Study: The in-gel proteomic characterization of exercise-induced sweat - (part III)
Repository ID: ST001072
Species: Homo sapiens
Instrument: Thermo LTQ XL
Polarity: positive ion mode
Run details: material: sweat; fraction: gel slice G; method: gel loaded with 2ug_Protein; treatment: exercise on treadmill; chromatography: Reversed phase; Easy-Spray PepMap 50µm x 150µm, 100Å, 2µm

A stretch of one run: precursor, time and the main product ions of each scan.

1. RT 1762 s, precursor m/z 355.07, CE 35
strong (>30%): 267.02
medium (5-30%): 284.95
weak (<5%): 337.18 339.09

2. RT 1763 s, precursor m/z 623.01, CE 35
strong (>30%): 387.93 508.94
medium (5-30%): 577.11 604.19 605.18
weak (<5%): 293.94

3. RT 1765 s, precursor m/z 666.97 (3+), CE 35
strong (>30%): 648.57 649.23 655.08 657.42 747.44 812.92 863.75
medium (5-30%): 357.29 361.25 432.16 488.29 552.73 570.12 587.44 590.12 593.83 603.35 607.05 609.34 621.09 622.84 630.90 631.52 645.72 647.33 650.12 658.65 704.00 748.13 760.69 762.71 766.85 813.57 854.66 890.14 899.30

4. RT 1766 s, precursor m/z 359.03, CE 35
strong (>30%): 341.14
medium (5-30%): 175.17 201.06 229.21 269.06 270.01 271.06 297.98 311.20 323.27 327.09 340.30 342.15
weak (<5%): 244.28 245.22 299.08 305.15 329.17

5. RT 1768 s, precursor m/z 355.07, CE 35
strong (>30%): 266.99
medium (5-30%): 284.97 337.14

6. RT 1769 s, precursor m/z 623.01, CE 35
strong (>30%): 387.89 509.11
medium (5-30%): 450.01 508.50 577.03 603.64 604.31 605.18 613.46
weak (<5%): 294.02 466.15 575.85

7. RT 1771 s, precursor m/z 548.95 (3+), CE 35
strong (>30%): 335.04 433.34 447.36 481.98 490.33 504.98 510.03 511.06 512.12 513.06 529.26 530.12 531.15 539.36 637.48 660.31 752.53
medium (5-30%): 299.07 312.04 313.02 314.17 319.43 334.20 434.15 461.10 468.96 473.13 488.04 489.05 491.44 502.35 503.20 528.11 536.83 753.55 1008.74

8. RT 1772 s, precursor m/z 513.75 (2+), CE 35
strong (>30%): 444.30 728.57 729.54
medium (5-30%): 171.06 232.19 270.07 281.13 298.00 424.75 433.88 443.32 453.14 470.24 495.12 496.15 504.56 505.40 556.39 557.34 583.27 730.55 795.40 828.55 866.47 882.69 883.66
weak (<5%): 170.01 182.05 827.52

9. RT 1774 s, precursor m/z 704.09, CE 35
strong (>30%): 493.15 495.05 543.14 687.27
medium (5-30%): 234.13 260.09 332.03 334.13 442.99 515.27 527.16 544.08 569.30 589.79 597.16 645.18 668.24 685.62 686.49 694.71
weak (<5%): 284.14 350.19 402.25 469.11 526.53 553.26 568.59 595.25 613.23 658.30

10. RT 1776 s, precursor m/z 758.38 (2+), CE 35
strong (>30%): 537.29 565.39 737.40 890.61 961.66 1090.72
medium (5-30%): 303.29 351.20 360.13 387.24 402.34 408.19 422.28 426.41 516.36 533.30 555.40 608.28 626.38 666.32 719.32 727.50 738.48 739.56 740.58 743.49 744.54 749.48 891.68 951.55 962.72 1114.63 1213.60 1276.72 1277.78 1341.74

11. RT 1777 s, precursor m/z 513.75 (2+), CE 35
strong (>30%): 728.53 729.43
medium (5-30%): 171.13 232.14 270.28 281.16 298.06 424.62 433.61 443.38 444.32 470.29 495.13 496.13 505.45 556.49 557.41 583.25 730.47 795.43 828.60 882.73 883.57
weak (<5%): 423.17 454.05 504.01 504.85 866.55

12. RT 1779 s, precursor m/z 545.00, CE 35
strong (>30%): 509.01
medium (5-30%): 309.95 334.12 450.09 466.06 526.26 527.14 535.62
weak (<5%): 467.09

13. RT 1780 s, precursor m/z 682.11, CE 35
strong (>30%): 454.25 471.10 663.55 664.25 665.20
medium (5-30%): 446.01 446.94 453.30 470.32 567.39 568.02 599.33 619.14 622.27 628.99 635.07 636.07 637.20 638.17 645.43 646.16 647.16 648.12 658.72 661.54 662.62 670.16 672.28 672.89 673.65
weak (<5%): 210.13 613.81 617.19 621.46 654.59 666.67

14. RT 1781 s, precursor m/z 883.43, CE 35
strong (>30%): 865.67 866.53
medium (5-30%): 556.44 557.46 864.83

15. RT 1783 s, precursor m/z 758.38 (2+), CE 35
strong (>30%): 565.39 719.47 737.40 890.58 961.66 1090.66
medium (5-30%): 303.25 351.14 387.10 402.26 426.38 537.29 555.33 566.35 608.35 626.25 664.65 666.28 711.91 720.37 722.27 726.44 727.43 738.41 739.45 740.19 741.07 744.48 748.75 749.71 891.67 951.56 962.70 1091.70 1114.56 1276.82

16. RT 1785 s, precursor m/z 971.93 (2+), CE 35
strong (>30%): 791.55 809.40 953.49 954.35
medium (5-30%): 513.50 592.38 601.25 722.56 839.48 842.64 856.62 874.93 900.87 922.64 933.28 935.44 939.41 940.30 944.91 948.82 949.75 951.22 956.53 1003.45 1029.46 1050.21 1114.22 1116.59 1134.45 1194.40 1195.56 1203.69 1425.79 1464.70 1482.70 1500.38

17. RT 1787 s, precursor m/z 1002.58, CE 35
strong (>30%): 782.42 800.45 877.45 895.54 913.50 984.67
medium (5-30%): 584.23 683.28 697.50 749.36 764.61 765.61 796.53 814.59 839.62 840.35 846.41 866.77 869.63 878.49 911.09 920.37 921.79 940.48 948.54 957.77 958.82 963.16 965.86 966.64 967.72 970.83 976.12 980.40 983.83 985.75

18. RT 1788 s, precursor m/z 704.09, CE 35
strong (>30%): 493.15 495.06 527.18 543.06 687.13
medium (5-30%): 232.00 234.05 260.06 284.03 315.98 332.07 334.11 436.08 442.98 544.14 569.19 581.67 590.01 595.07 597.16 598.22 613.30 615.27 645.26 667.33 685.45 686.28 694.55 695.46
weak (<5%): 483.83 494.13 515.15 675.43 682.13 684.10 688.18

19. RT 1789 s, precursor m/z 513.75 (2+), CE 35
strong (>30%): 728.47 729.48
medium (5-30%): 171.14 232.18 270.06 281.19 298.02 433.35 443.29 444.26 467.09 469.36 470.30 495.21 496.14 504.73 505.44 556.57 557.40 583.35 730.52 795.51 827.60 828.58 866.65 882.46 883.51
weak (<5%): 255.17 424.86 477.04 493.10 497.08

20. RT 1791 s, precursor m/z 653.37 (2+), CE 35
strong (>30%): 862.64
medium (5-30%): 408.21 426.24 444.38 538.76 552.76 634.37 635.24 643.32 644.27 862.02 931.52 933.64 1020.69 1091.67
weak (<5%): 431.90 633.07 932.64

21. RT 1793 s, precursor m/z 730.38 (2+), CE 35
strong (>30%): 557.43 592.37 645.67 712.67 876.57 1161.63
medium (5-30%): 232.14 347.27 390.24 414.29 539.35 556.65 558.42 584.47 593.43 632.44 644.99 674.13 711.80 713.47 720.81 721.57 747.42 755.54 828.47 849.37 867.36 877.62 971.51 975.60 1046.59 1070.59 1157.74 1162.59 1255.61 1256.69

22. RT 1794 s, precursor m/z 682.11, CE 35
strong (>30%): 454.11 471.08 663.30 664.19 665.11
medium (5-30%): 446.00 446.92 470.25 472.26 489.12 505.08 526.11 561.07 566.68 568.06 599.31 617.22 618.09 620.42 624.34 633.83 634.67 635.31 636.14 644.87 646.03 647.04 647.98 651.21 655.32 659.41 661.82 669.94 672.93
weak (<5%): 429.76 628.19

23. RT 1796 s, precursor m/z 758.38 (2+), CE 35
strong (>30%): 361.27 565.37 737.55 741.42 890.58 961.64
medium (5-30%): 351.37 360.05 402.43 426.26 537.35 555.35 566.44 608.34 626.25 643.92 666.30 695.13 719.33 720.26 722.25 725.39 727.44 736.65 738.65 739.97 740.58 742.41 744.58 749.78 891.63 951.60 962.77 1090.69 1114.57 1276.72

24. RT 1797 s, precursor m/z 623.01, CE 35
strong (>30%): 388.02 509.06
medium (5-30%): 465.85 604.14 605.21 613.70
weak (<5%): 294.04 334.10 450.16 508.10

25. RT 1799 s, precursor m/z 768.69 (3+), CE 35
strong (>30%): 790.18 839.77 883.27 933.75 989.06 997.87
medium (5-30%): 283.11 311.04 575.11 653.76 659.61 665.74 682.10 708.38 725.88 751.27 757.11 781.33 980.38
weak (<5%): 632.54 714.06 720.18

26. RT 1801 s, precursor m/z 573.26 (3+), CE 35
strong (>30%): 696.39 697.02
medium (5-30%): 299.13 327.16 537.29 555.11 557.55 614.85 687.62 778.17

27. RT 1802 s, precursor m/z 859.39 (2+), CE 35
strong (>30%): 299.14 696.51 778.10 813.50 840.63 841.70 928.55 1113.62 1228.65 1310.59 1391.72
medium (5-30%): 327.12 390.27 408.20 519.39 537.36 538.34 557.36 605.37 614.76 632.53 650.56 687.42 790.45 814.51 842.53 905.42 1095.60 1114.63 1181.53 1229.75 1311.62 1392.85 1457.71 1571.83 1572.73

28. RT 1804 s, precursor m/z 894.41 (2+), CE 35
strong (>30%): 1261.70
medium (5-30%): 328.10 399.15 527.21 564.39 677.51 876.28 1224.59
weak (<5%): 808.49 875.33 1243.70

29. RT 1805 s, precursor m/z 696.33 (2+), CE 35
strong (>30%): 557.34 677.66 678.45 686.48 687.62 928.48
medium (5-30%): 408.28 481.36 488.20 537.24 548.47 558.11 561.35 564.75 566.67 568.21 582.25 614.97 650.09 651.33 656.66 660.09 664.43 674.09 675.39 679.44 813.55 822.44 929.60 969.25 970.37 984.55 1113.62 1114.63 1131.61 1132.69

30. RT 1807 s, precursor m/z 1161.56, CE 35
strong (>30%): 454.15 632.61 698.33 747.48 772.31 841.23 940.64 1046.72 1143.74 1144.74
medium (5-30%): 355.23 390.29 415.34 487.12 511.84 519.31 526.18 528.32 583.09 597.46 625.39 643.38 712.53 754.48 811.59 823.31 858.77 859.50 876.51 922.59 940.02 958.40 975.54 1015.53 1125.65 1143.08

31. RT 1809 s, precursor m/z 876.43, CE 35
strong (>30%): 632.42 858.46
medium (5-30%): 390.36 413.16 637.28 655.21 840.36 857.68
weak (<5%): 526.20 747.41

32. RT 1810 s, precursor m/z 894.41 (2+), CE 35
strong (>30%): 1261.76 1262.78
medium (5-30%): 328.10 399.11 527.29 564.32 677.35 876.36 877.13 1224.67
weak (<5%): 528.37 631.70 686.60 921.52 1111.48 1225.77 1372.82 1389.76

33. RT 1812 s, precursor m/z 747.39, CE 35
strong (>30%): 390.43 632.51 729.31 730.41
medium (5-30%): 229.01 243.14 303.17 397.05 412.15 427.19 445.22 501.35 511.99 519.30 520.44 526.27 538.31 570.09 583.51 600.36 618.09 618.86 625.42 631.85 694.09 701.12 709.11 710.81 711.60 716.41 724.81 725.60 728.51 732.37 733.26 737.57

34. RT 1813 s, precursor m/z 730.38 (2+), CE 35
strong (>30%): 557.42 592.42 645.24 711.82 712.73 876.53 1161.65
medium (5-30%): 232.18 347.22 390.21 414.29 485.44 539.40 556.39 558.35 584.41 602.47 632.40 646.08 673.93 694.19 713.54 747.36 755.47 828.58 849.38 867.34 877.53 971.59 975.61 1046.59 1047.74 1070.64 1157.66 1162.66 1256.61

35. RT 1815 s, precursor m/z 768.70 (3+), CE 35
strong (>30%): 617.42 659.73 839.80 844.69 883.29 933.82 988.92 997.94
medium (5-30%): 283.17 618.41 632.55 653.81 665.55 688.42 707.46 708.47 714.03 716.53 720.47 725.69 742.78 748.25 750.38 751.30 752.32 756.98 781.11 790.18 791.20 802.44 809.17 835.75 873.48 980.08 980.87 989.71

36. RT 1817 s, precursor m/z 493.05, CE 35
strong (>30%): 404.12 474.29 475.16 476.27 483.93
medium (5-30%): 210.20 257.38 258.16 361.26 364.36 373.83 377.15 379.07 401.16 403.22 405.04 429.15 430.79 432.07 433.05 434.16 445.36 446.21 447.16 448.07 449.07 450.16 455.94 457.17 464.19 465.30 469.73 472.12 472.99 477.87 482.74

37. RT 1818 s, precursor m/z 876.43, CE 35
strong (>30%): 632.46 857.93 858.59
medium (5-30%): 390.18 413.19 526.30 538.14 637.24 655.17 658.52 673.29 675.52 831.46 840.51
weak (<5%): 519.39 556.25 832.56 839.69

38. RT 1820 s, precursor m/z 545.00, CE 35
strong (>30%): 509.05
medium (5-30%): 310.09 334.06 450.17 466.06 526.28 527.20
weak (<5%): 467.08

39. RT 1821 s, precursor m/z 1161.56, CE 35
strong (>30%): 454.24 632.59 698.32 772.17 841.34 940.50 1046.63 1125.56 1143.72 1144.70
medium (5-30%): 354.94 390.45 487.16 519.22 526.46 583.14 599.19 639.52 643.23 673.31 682.38 744.19 747.43 754.28 811.37 825.63 859.49 876.53 922.39 958.47 975.70 1015.28 1089.19 1112.03 1142.77 1145.74

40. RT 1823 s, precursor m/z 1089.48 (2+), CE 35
strong (>30%): 617.45 688.42 802.52 1071.97 1323.73 1452.79 1561.72
medium (5-30%): 618.41 689.48 708.32 803.53 837.43 855.42 873.54 1020.58 1025.44 1072.84 1135.61 1158.47 1236.71 1287.61 1305.54 1324.76 1358.79 1376.57 1434.73 1453.87 1472.64 1490.67 1525.66 1526.60 1543.65 1544.71 1551.80 1562.71 1638.80
